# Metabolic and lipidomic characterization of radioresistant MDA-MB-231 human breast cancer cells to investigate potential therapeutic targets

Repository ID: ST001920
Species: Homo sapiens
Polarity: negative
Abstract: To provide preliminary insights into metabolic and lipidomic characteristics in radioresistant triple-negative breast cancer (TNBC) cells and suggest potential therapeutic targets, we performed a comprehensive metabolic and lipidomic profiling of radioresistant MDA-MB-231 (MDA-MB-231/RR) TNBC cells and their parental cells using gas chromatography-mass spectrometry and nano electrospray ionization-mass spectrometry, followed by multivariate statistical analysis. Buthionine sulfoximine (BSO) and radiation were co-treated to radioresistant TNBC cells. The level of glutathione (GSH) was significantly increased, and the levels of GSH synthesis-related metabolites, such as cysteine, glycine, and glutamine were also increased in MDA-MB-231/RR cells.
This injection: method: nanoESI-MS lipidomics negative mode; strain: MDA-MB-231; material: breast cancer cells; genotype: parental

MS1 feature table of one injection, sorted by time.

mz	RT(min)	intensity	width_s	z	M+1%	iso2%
587.6	1.55	1.6e3	4	-	-	-
630.8	1.55	1.5e3	4	-	-	-
551.1	1.55	1.4e3	4	-	-	-
532.9	1.55	1.4e3	4	-	-	-
549.9	1.55	1.4e3	2	-	-	-
579.2	1.55	1.4e3	4	-	-	-
533.9	1.55	1.3e3	4	-	-	-
577.7	1.55	1.3e3	6	-	-	-
510.5	1.55	1.2e3	8	-	-	-
757.7	1.55	1.2e3	1	-	-	-
595.7	1.55	1.1e3	2	-	-	-
509.9	1.55	1.1e3	3	-	-	-
617.7	1.55	9.9e2	2	-	-	-
655.8	1.55	8.5e2	3	-	-	-
636.5	1.55	8.4e2	2	-	-	-
636.0	1.55	8.4e2	5	-	-	-
592.8	1.55	8.2e2	2	-	-	-
627.8	1.55	7.9e2	2	-	-	-
658.4	1.55	7.8e2	4	-	-	-
548.0	1.55	7.7e2	1	-	-	-
638.8	1.55	7.5e2	3	-	-	-
558.6	1.56	2.1e3	2	-	-	-
606.4	1.56	1.0e3	2	-	-	-
598.8	1.56	8.5e2	3	-	-	-
628.2	1.56	7.4e2	4	-	-	-
561.2	1.56	1.9e3	3	-	-	-
576.1	1.56	1.4e3	2	-	-	-
615.3	1.56	1.2e3	2	-	-	-
757.4	1.56	9.3e2	4	-	-	-
599.4	1.56	7.8e2	3	-	-	-
595.3	1.56	2.2e3	2	-	-	-
588.3	1.56	1.3e3	3	-	-	-
786.4	1.57	4.2e3	3	-	-	-
586.3	1.57	4.1e3	3	-	-	-
785.8	1.57	3.8e3	3	-	-	-
611.0	1.57	3.1e3	4	1	59	-
561.8	1.57	2.9e3	3	-	-	-
584.0	1.57	2.8e3	4	-	-	-
788.7	1.57	2.7e3	3	1	61	-
887.6	1.57	2.6e3	2	1	29	-
